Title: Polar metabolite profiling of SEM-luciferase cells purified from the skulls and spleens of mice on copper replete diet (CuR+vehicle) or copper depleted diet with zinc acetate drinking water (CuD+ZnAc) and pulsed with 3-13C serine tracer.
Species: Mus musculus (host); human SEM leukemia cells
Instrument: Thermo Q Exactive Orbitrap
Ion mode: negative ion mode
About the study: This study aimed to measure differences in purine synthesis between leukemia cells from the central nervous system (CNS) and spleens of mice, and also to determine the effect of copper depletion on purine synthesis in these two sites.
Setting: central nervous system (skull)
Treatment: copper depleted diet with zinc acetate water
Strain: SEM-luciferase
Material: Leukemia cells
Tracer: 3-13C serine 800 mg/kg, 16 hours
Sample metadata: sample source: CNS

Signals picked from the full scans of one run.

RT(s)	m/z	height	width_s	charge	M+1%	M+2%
682	201.022	2.1e5	7	-	-	-
682	124.004	1.6e5	47	-	-	-
682	573.066	1.6e5	10	-	-	-
682	153.031	1.3e5	15	-	-	-
683	148.955	2.1e6	12	-	-	-
683	265.021	1.9e6	21	1	13	-
683	186.965	9.0e5	14	-	-	-
683	281.016	5.9e5	21	-	-	-
683	155.035	5.3e5	14	-	-	-
683	254.982	4.2e5	15	-	-	-
683	233.012	3.7e5	10	-	-	-
683	318.095	3.4e5	13	-	-	-
683	167.045	3.3e5	16	-	-	-
683	287.954	3.2e5	19	-	-	-
683	154.051	2.6e5	14	-	-	-
683	214.986	2.3e5	46	-	-	-
683	513.092	2.1e5	28	-	-	-
683	510.958	1.9e5	15	-	-	-
683	131.999	1.8e5	7	-	-	-
683	246.034	1.6e5	8	-	-	-
683	167.035	1.6e5	16	-	-	-
684	197.984	3.2e6	5	-	-	-
684	210.973	2.2e6	16	-	-	-
684	288.950	1.3e6	16	-	-	-
684	175.017	3.6e5	20	-	-	-
684	288.006	3.0e5	14	-	-	-
684	171.103	2.4e5	15	-	-	-
684	825.912	2.3e5	13	-	-	-
684	208.948	2.2e5	13	-	-	-
684	165.037	2.0e5	12	-	-	-
684	100.004	1.9e5	8	-	-	-
684	327.182	1.9e5	27	-	-	-
684	108.046	1.6e5	10	-	-	-
684	289.950	1.5e5	10	-	-	-
684	304.040	1.5e5	17	-	-	-
684	395.085	1.4e5	6	-	-	-
685	96.960	3.5e6	15	-	-	-
685	201.041	1.6e6	16	1	12	-
685	991.294	2.8e5	8	-	-	-
685	208.938	2.5e5	13	-	-	-
685	399.060	2.4e5	22	-	-	-
685	235.027	2.1e5	18	-	-	-
685	189.041	1.5e5	16	-	-	-
685	992.097	1.5e5	12	-	-	-
686	293.535	9.6e5	15	2	29	-
686	203.020	5.9e5	9	-	-	-
686	155.977	1.9e5	21	-	-	-
688	588.078	3.6e6	14	1	24	7
688	275.089	3.7e5	14	-	-	-
688	251.078	2.8e5	13	-	-	-
688	269.944	1.8e5	16	-	-	-
688	136.054	1.7e5	8	-	-	-
688	154.985	1.4e5	14	-	-	-
689	633.131	1.6e6	12	1	25	10
689	197.997	1.3e6	17	-	-	-
689	215.057	8.6e5	17	-	-	-
689	201.136	7.2e5	23	-	-	-
689	826.078	3.9e5	27	-	-	-
689	171.030	2.4e5	66	-	-	-
689	272.090	2.1e5	7	-	-	-
689	421.064	1.6e5	8	-	-	-
689	314.006	1.5e5	10	-	-	-
690	614.152	2.3e6	12	1	25	9
690	306.571	1.1e6	12	-	-	-
690	270.940	6.2e5	17	-	-	-
690	335.063	4.3e5	23	-	-	-
690	138.971	3.5e5	8	-	-	-
690	731.101	2.7e5	15	-	-	-
690	669.064	1.9e5	8	-	-	-
690	337.332	1.7e5	37	-	-	-
690	148.966	1.5e5	15	-	-	-
691	166.976	3.9e6	15	-	-	-
691	306.068	1.0e6	10	-	-	-
691	303.037	9.3e5	17	-	-	-
691	667.068	4.6e5	15	-	-	-
691	304.062	4.1e5	14	-	-	-
691	154.051	3.7e5	7	-	-	-
691	231.052	2.5e5	10	-	-	-
691	333.030	2.1e5	13	-	-	-
691	94.030	1.4e5	13	-	-	-
692	408.049	1.3e6	24	-	-	-
692	562.950	8.9e5	9	1	24	-
692	205.000	7.6e5	18	-	-	-
692	322.995	4.0e5	21	-	-	-
692	246.063	3.6e5	15	-	-	-
692	377.014	3.3e5	8	-	-	-
692	359.004	3.1e5	9	-	-	-
692	423.080	1.8e5	36	-	-	-
692	617.156	1.8e5	7	-	-	-
693	709.118	2.2e6	12	1	30	19
693	168.964	3.1e5	16	-	-	-
693	198.955	2.0e5	14	-	-	-
693	139.990	2.0e5	9	-	-	-
693	101.036	1.9e5	25	-	-	-
693	539.071	1.7e5	14	-	-	-
694	138.971	8.9e5	9	-	-	-
694	108.004	6.8e5	50	-	-	-
694	176.927	3.6e5	8	-	-	-
694	383.999	2.9e5	12	-	-	-
694	307.073	2.2e5	9	-	-	-
694	302.968	1.9e5	7	-	-	-
694	229.036	1.6e5	14	-	-	-
696	264.943	2.4e6	7	-	-	-
696	186.005	1.7e6	16	1	9	-
696	85.005	5.3e5	7	-	-	-
696	109.041	3.3e5	128	-	-	-
696	231.015	2.1e5	16	-	-	-
696	194.937	1.9e5	13	-	-	-
696	452.084	1.7e5	9	-	-	-
696	116.960	1.5e5	17	-	-	-
697	492.934	2.6e6	12	1	21	12
697	118.942	1.6e6	16	-	-	-
697	196.924	7.5e5	9	-	-	-
697	272.993	6.7e5	13	-	-	-
697	417.023	3.1e5	15	-	-	-
697	174.938	2.4e5	9	-	-	-
697	179.036	1.5e5	23	-	-	-
698	98.956	1.7e6	13	-	-	-
698	261.074	1.4e6	13	-	-	-
698	247.058	9.2e5	10	-	-	-
698	313.983	6.0e5	8	-	-	-
698	463.005	5.8e5	13	-	-	-
698	158.926	5.8e5	13	-	-	-
698	216.910	5.1e5	14	-	-	-
698	304.983	4.0e5	12	-	-	-
698	306.999	3.2e5	10	-	-	-
698	520.919	2.7e5	7	-	-	-
698	304.080	2.5e5	12	-	-	-
698	97.960	2.4e5	10	-	-	-
698	213.078	2.2e5	22	-	-	-
698	157.088	1.7e5	15	-	-	-
698	265.149	1.5e5	13	-	-	-
698	541.086	1.4e5	7	-	-	-
699	380.545	1.3e6	10	-	-	-
699	198.987	1.2e6	73	-	-	-
699	504.931	6.9e5	16	-	-	-
699	142.015	6.8e5	17	-	-	-
699	580.931	5.3e5	9	-	-	-
699	229.047	4.5e5	7	-	-	-
699	275.018	4.5e5	14	-	-	-
699	297.884	4.2e5	21	-	-	-
699	176.936	2.0e5	12	-	-	-
699	273.466	1.7e5	8	-	-	-
699	506.930	1.7e5	10	-	-	-
700	124.017	3.6e6	14	1	7	-
700	125.025	3.4e6	13	1	9	-
700	504.947	2.9e6	13	1	11	-
700	496.990	1.4e6	12	-	-	-
700	251.962	1.2e6	15	2	22	-
700	539.986	9.3e5	12	-	-	-
700	365.038	9.2e5	16	-	-	-
700	112.988	8.8e5	15	-	-	-
700	323.030	8.7e5	13	-	-	-
700	602.914	6.4e5	12	-	-	-
700	240.978	5.2e5	13	-	-	-
700	431.016	4.8e5	10	-	-	-
700	762.101	4.3e5	14	-	-	-
700	925.990	3.0e5	7	-	-	-
700	472.979	2.9e5	13	-	-	-
700	113.036	2.8e5	52	-	-	-
700	180.031	2.1e5	15	-	-	-
700	359.991	1.9e5	12	-	-	-
700	94.994	1.9e5	23	-	-	-
700	91.040	1.8e5	5	-	-	-
700	535.885	1.6e5	6	-	-	-
700	120.743	1.5e5	9	-	-	-
700	154.981	1.3e5	16	-	-	-
701	78.959	3.2e6	15	-	-	-
701	334.051	5.7e5	28	-	-	-
701	143.035	2.0e5	14	-	-	-
701	262.077	1.8e5	8	-	-	-
703	180.522	8.7e5	15	-	-	-
703	220.505	7.3e5	13	-	-	-
703	83.025	3.8e5	10	-	-	-
703	319.990	2.5e5	13	-	-	-
703	505.933	2.1e5	13	-	-	-
704	362.052	2.3e6	14	-	-	-
704	288.988	8.3e5	18	-	-	-
704	464.001	7.7e5	16	-	-	-
704	319.032	2.3e5	21	-	-	-
705	308.979	7.9e5	25	-	-	-
705	533.061	7.8e5	10	-	-	-
705	353.006	2.5e5	10	-	-	-
706	333.048	3.7e6	29	-	-	-
706	87.009	2.2e6	9	-	-	-
706	390.038	1.3e6	25	-	-	-
706	213.002	1.0e6	15	-	-	-
706	407.029	6.1e5	17	-	-	-
706	416.029	3.5e5	16	-	-	-
706	130.040	2.7e5	7	-	-	-
706	341.074	2.3e5	10	-	-	-
706	456.994	2.0e5	10	-	-	-
707	191.029	1.6e6	13	-	-	-
707	406.994	7.3e5	12	-	-	-
707	505.066	3.7e5	15	-	-	-
707	376.043	3.0e5	12	-	-	-
707	294.180	2.8e5	8	-	-	-
707	128.007	2.2e5	8	-	-	-
707	138.002	1.7e5	9	-	-	-
709	217.018	8.6e5	27	-	-	-
